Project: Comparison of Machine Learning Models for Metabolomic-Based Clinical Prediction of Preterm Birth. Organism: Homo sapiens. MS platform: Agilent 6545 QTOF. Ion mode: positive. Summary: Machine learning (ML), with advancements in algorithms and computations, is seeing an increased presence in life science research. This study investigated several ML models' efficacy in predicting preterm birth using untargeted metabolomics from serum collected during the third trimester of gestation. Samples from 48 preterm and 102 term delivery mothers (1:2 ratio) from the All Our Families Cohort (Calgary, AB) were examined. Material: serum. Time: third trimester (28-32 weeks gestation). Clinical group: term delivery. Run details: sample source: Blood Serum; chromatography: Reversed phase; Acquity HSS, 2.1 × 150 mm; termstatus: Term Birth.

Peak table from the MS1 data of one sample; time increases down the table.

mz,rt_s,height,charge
418.266,586,6.2e2,-
406.272,586,5.7e2,-
556.851,587,2.6e3,1
528.409,587,1.6e3,-
219.196,587,9.8e2,-
255.175,587,6.3e2,-
553.872,587,2.0e3,2
414.786,587,1.8e3,2
339.191,587,5.9e2,-
326.377,587,1.2e3,-
273.109,588,2.0e3,1
327.213,588,6.2e2,-
556.350,588,4.5e3,1
411.271,588,2.3e3,1
486.298,588,5.3e2,-
333.203,588,2.8e3,1
311.221,589,6.5e2,-
307.166,589,5.5e2,-
454.291,589,1.2e3,-
762.555,589,9.7e2,-
352.200,589,6.7e2,-
250.178,589,5.4e2,-
471.287,589,7.5e2,-
531.859,590,2.4e3,1
279.195,590,1.7e3,1
437.192,590,9.0e2,-
392.773,590,8.8e2,-
347.161,590,8.7e2,-
695.436,590,6.4e2,1
453.281,590,5.7e2,-
391.164,590,9.7e2,-
737.500,591,1.7e3,1
295.189,591,6.4e2,-
263.198,591,1.1e3,-
319.223,591,7.9e2,-
315.231,591,6.1e2,-
456.947,591,5.5e2,-
673.423,592,1.0e3,1
532.360,592,1.4e3,-
670.945,592,6.5e2,2
535.339,593,1.2e3,-
456.612,593,7.5e2,-
673.924,593,7.4e2,-
395.752,594,2.2e3,-
339.213,594,1.8e3,1
267.647,594,4.4e3,2
69.994,595,5.4e2,-
510.347,595,1.5e3,-
501.835,595,5.6e2,-
373.237,595,1.3e3,2
321.239,595,5.9e2,-
651.410,596,1.7e3,1
501.332,596,1.1e3,-
648.932,596,8.9e2,2
725.491,596,5.9e2,-
509.846,597,3.0e3,1
315.195,597,1.5e3,-
381.224,597,1.1e3,-
197.593,597,7.8e2,-
218.106,597,8.2e2,-
236.095,597,5.6e2,-
274.180,597,2.0e3,1
332.138,597,9.6e2,-
400.125,598,1.4e3,-
349.168,598,1.2e3,2
368.218,598,9.4e2,-
195.095,598,6.8e2,-
719.532,598,6.2e2,-
408.122,598,6.2e2,-
165.054,598,6.1e2,-
331.187,598,4.5e3,1
724.488,598,2.5e3,-
215.106,598,2.4e3,2
249.184,598,2.3e3,-
206.101,598,2.3e3,2
332.221,598,1.9e3,1
546.354,598,1.6e3,1
651.911,598,1.2e3,-
421.745,598,1.1e3,2
670.314,598,9.7e2,1
209.117,598,8.5e2,-
484.383,598,8.2e2,-
297.240,598,6.2e2,-
317.208,598,5.5e2,-
203.107,598,5.3e2,-
185.588,598,3.1e3,2
328.179,598,2.0e3,2
91.007,598,8.6e2,-
957.630,598,5.9e2,-
568.336,598,5.8e2,-
194.593,599,2.6e3,-
393.158,599,2.5e3,1
161.096,599,1.7e3,1
269.138,599,7.2e2,-
639.385,599,5.6e2,-
370.258,599,2.2e3,1
718.529,599,1.5e3,-
221.117,599,6.0e2,-
437.212,600,8.2e2,-
570.354,600,7.0e2,-
319.186,600,6.0e2,-
629.397,600,2.5e3,2
488.334,600,1.7e3,-
626.919,601,1.2e3,2
157.083,601,7.3e2,-
400.722,601,7.1e2,-
351.213,601,5.6e2,-
443.182,601,6.1e2,-
630.400,601,5.9e2,-
487.833,602,3.4e3,1
476.274,602,3.3e3,1
495.291,602,1.4e3,1
517.336,602,6.8e2,-
261.182,602,6.4e2,-
246.624,603,1.1e3,2
479.319,603,1.0e3,-
269.208,603,6.7e2,-
115.964,603,1.9e3,-
674.503,604,1.6e3,1
605.407,604,9.6e2,2
505.310,604,9.3e2,-
327.192,604,8.7e2,-
125.986,604,1.2e3,-
305.208,604,7.5e2,-
117.959,604,6.7e2,-
607.384,605,3.4e3,2
468.799,605,3.8e3,2
465.820,605,3.3e3,2
604.906,605,1.6e3,-
202.591,605,6.4e2,-
140.068,606,1.9e3,-
467.261,606,4.5e3,1
595.256,606,5.9e2,-
603.297,607,1.3e3,-
296.146,607,8.2e2,-
276.633,607,5.6e2,-
297.146,607,1.9e3,2
580.291,607,1.3e3,1
295.645,607,1.1e3,-
524.299,607,1.0e3,-
962.590,607,9.9e2,1
762.977,607,8.3e2,2
525.299,607,6.2e2,-
991.671,607,3.4e3,1
586.308,607,2.7e3,1
765.987,607,2.2e3,2
913.604,607,1.4e3,1
534.293,607,1.2e3,1
457.306,607,9.4e2,-
526.302,607,6.2e2,2
268.148,608,4.5e3,2
583.394,608,1.1e3,-
298.144,608,8.6e2,2
522.797,608,5.8e2,2
524.800,608,6.6e2,-
540.822,608,5.5e2,-
790.994,608,5.4e2,2
445.312,608,1.6e3,-
585.371,609,4.5e3,-
582.893,609,1.8e3,-
576.278,609,7.9e2,-
574.379,609,6.5e2,-
267.172,610,2.7e3,1
98.984,610,1.3e3,-
312.229,610,6.4e2,-
292.654,610,1.9e3,2
869.579,610,1.8e3,1
585.872,611,2.5e3,-
586.373,611,8.3e2,-
702.444,611,9.1e2,1
490.635,612,5.9e2,-
663.427,612,5.5e2,-
630.477,612,1.4e3,-
435.293,612,7.9e2,-
702.945,613,5.8e2,-
443.807,613,2.9e3,2
369.099,613,6.5e2,-
560.880,614,2.6e3,-
552.364,614,7.9e2,2
490.969,614,5.4e2,-
343.223,614,3.1e3,1
475.959,614,7.8e2,3
523.357,614,8.2e2,-
319.223,615,1.6e3,-
280.654,615,1.2e3,2
563.859,615,3.2e3,2
522.354,615,3.9e3,-
561.381,615,1.5e3,2
544.336,615,1.4e3,1
680.932,616,8.2e2,2
677.953,616,7.0e2,-
345.166,617,7.9e2,-
287.197,617,5.6e2,-
102.970,617,5.4e2,-
825.553,617,2.8e3,-
413.280,617,6.6e2,-
461.284,618,9.1e2,3
820.597,618,6.1e2,1
204.138,618,1.9e3,-
678.454,618,5.6e2,-
421.794,618,2.1e3,2
826.556,619,1.0e3,1
680.431,619,1.2e3,-
530.353,619,7.7e2,-
539.368,619,1.7e3,2
539.332,619,5.6e2,3
592.409,620,1.6e3,1
538.867,620,3.1e3,-
586.451,620,1.1e3,1
502.289,620,8.1e2,-
480.307,621,2.7e3,1
259.631,621,6.4e2,-
178.088,621,2.4e3,2
658.418,621,1.9e3,-
198.602,622,8.0e2,-
446.609,622,6.3e2,3
656.441,622,7.6e2,-
194.593,622,3.6e3,2
224.093,622,5.7e2,-
658.919,623,1.3e3,2
399.174,623,1.1e3,-
438.297,623,7.0e2,-
393.157,623,6.1e2,-
249.184,623,1.1e3,-
409.265,623,9.5e2,2
354.263,623,5.4e2,-
795.541,623,9.1e2,-
655.939,624,9.0e2,1
333.145,624,7.6e2,-
285.153,624,3.4e3,2
587.270,624,6.3e2,-
513.341,624,2.3e3,1
569.300,624,1.6e3,1
575.316,624,1.4e3,1
402.759,625,1.5e3,2
576.409,625,2.1e3,1
520.334,625,1.3e3,-
516.854,625,3.0e3,2
365.135,625,7.8e2,-
637.407,625,7.1e2,-
524.657,625,5.5e2,-
312.362,626,5.4e2,-
402.258,626,4.6e3,-
445.312,626,9.3e2,-
636.404,626,2.8e3,2
263.198,626,2.4e3,1
776.571,626,8.6e2,-
341.208,626,6.7e2,-
633.927,627,1.2e3,2
533.148,627,5.7e2,-
451.229,627,1.2e3,1
508.338,627,1.1e3,2
401.286,627,2.2e3,-
399.780,627,7.6e2,2
357.260,628,3.5e3,1
104.107,628,1.5e3,-
289.641,628,9.5e2,-
91.504,629,2.7e3,-
459.294,629,3.8e3,1
504.351,629,3.8e3,1
249.124,629,1.6e3,2
294.206,629,1.2e3,-
510.316,629,6.7e2,-
221.117,630,1.1e3,-
503.258,630,8.5e2,-
482.359,630,6.6e2,-
322.237,630,4.4e3,1
509.982,630,7.0e2,-
315.134,630,5.8e2,-
495.342,631,1.6e3,-
486.327,631,9.6e2,-
614.893,631,2.2e3,2
611.913,632,1.6e3,2
732.545,632,1.0e3,-
542.425,632,5.5e2,-
497.820,632,3.9e3,2
614.392,632,3.7e3,-
494.841,632,3.2e3,1
547.380,633,3.0e3,-
321.239,633,5.7e2,-
380.245,634,1.3e3,2
495.307,634,7.1e2,-
593.381,636,9.4e2,-
480.631,636,6.9e2,-
495.641,636,6.1e2,-
592.379,637,4.2e3,-
317.208,637,6.4e2,-
472.828,637,3.2e3,2
589.901,637,2.0e3,1
480.966,637,6.0e2,-
709.451,638,7.7e2,2
401.264,638,5.6e2,-
399.198,638,8.4e2,-
590.402,638,1.4e3,-
927.620,638,7.9e2,-
236.164,639,1.2e3,-
161.096,639,8.4e2,-
178.581,639,3.7e3,2
262.143,639,2.7e3,1
199.094,639,2.2e3,2
399.249,639,1.7e3,1
296.153,639,1.1e3,-
464.312,639,9.9e2,2
299.161,639,6.2e2,-
592.880,640,2.7e3,-
684.960,642,6.2e2,-
283.224,642,5.9e2,-
687.438,642,1.1e3,1
570.867,643,2.7e3,-
567.887,643,2.4e3,2
688.519,643,8.9e2,-
559.373,643,6.5e2,-
687.940,643,7.6e2,2
371.275,643,5.9e2,-
465.956,644,7.2e2,3
568.891,644,5.5e2,-
503.354,644,9.3e2,-
327.250,644,6.2e2,-
451.316,644,1.2e3,2
397.197,645,5.6e2,-
883.594,646,1.1e3,-
450.814,647,2.4e3,-
567.349,647,1.4e3,1
335.124,647,1.1e3,1
662.947,647,9.2e2,-
281.172,648,2.8e3,-
367.187,648,1.1e3,-
442.300,649,5.3e2,-
546.376,649,1.5e3,-
665.425,649,1.5e3,2
545.874,650,2.3e3,1
409.198,651,3.3e3,1
663.449,651,6.0e2,-
431.279,652,4.1e3,2
428.801,652,1.5e3,-
840.571,652,7.4e2,-
649.448,652,3.4e3,-
438.287,653,1.0e3,-
514.654,653,5.3e2,-
643.412,653,1.9e3,2
644.492,653,6.3e2,-
402.263,653,6.5e2,-
640.935,654,1.0e3,-
429.303,654,8.3e2,-
314.305,654,1.2e3,-
650.451,654,9.3e2,-
515.347,654,5.6e2,-
269.247,654,6.9e2,-
495.292,655,4.1e3,1
839.568,655,1.6e3,-
339.157,655,1.1e3,-
518.367,655,6.1e2,-
695.397,655,5.8e2,-
465.244,655,1.1e3,-
579.291,656,7.7e2,-
641.436,656,7.6e2,-
524.864,656,5.3e2,-
279.159,656,1.9e3,1
324.216,656,1.7e3,1
523.862,657,2.4e3,2
149.023,657,1.9e3,-
409.198,658,3.1e3,-
411.093,658,7.4e2,-
410.201,659,7.4e2,-
618.921,659,1.3e3,1
621.901,659,1.5e3,-
527.342,659,9.2e2,-
621.399,660,2.2e3,-
619.423,660,8.1e2,-
354.263,661,7.1e2,-
622.402,661,6.3e2,-
795.542,662,2.1e3,1
340.393,663,5.7e2,-
409.767,663,1.2e3,-
409.266,664,2.3e3,1
501.848,665,2.2e3,2
327.228,665,2.0e3,1
596.908,665,1.6e3,1
605.422,665,1.2e3,1
716.459,665,5.7e2,-
597.410,666,8.5e2,-
283.224,667,2.9e3,1
599.386,668,2.7e3,2
327.250,668,6.0e2,-
581.365,670,7.9e2,-
483.316,670,6.1e2,-
482.814,672,1.9e3,-
361.177,672,2.6e3,1
751.516,672,1.9e3,1
352.245,672,6.0e2,-
694.446,673,6.7e2,-
482.314,673,4.0e3,-
577.373,673,2.7e3,2
575.397,673,8.2e2,2
387.253,673,5.8e2,-
479.835,674,1.7e3,2
366.206,675,1.2e3,1
669.955,675,5.7e2,-
574.895,676,1.4e3,-
672.433,676,8.0e2,1
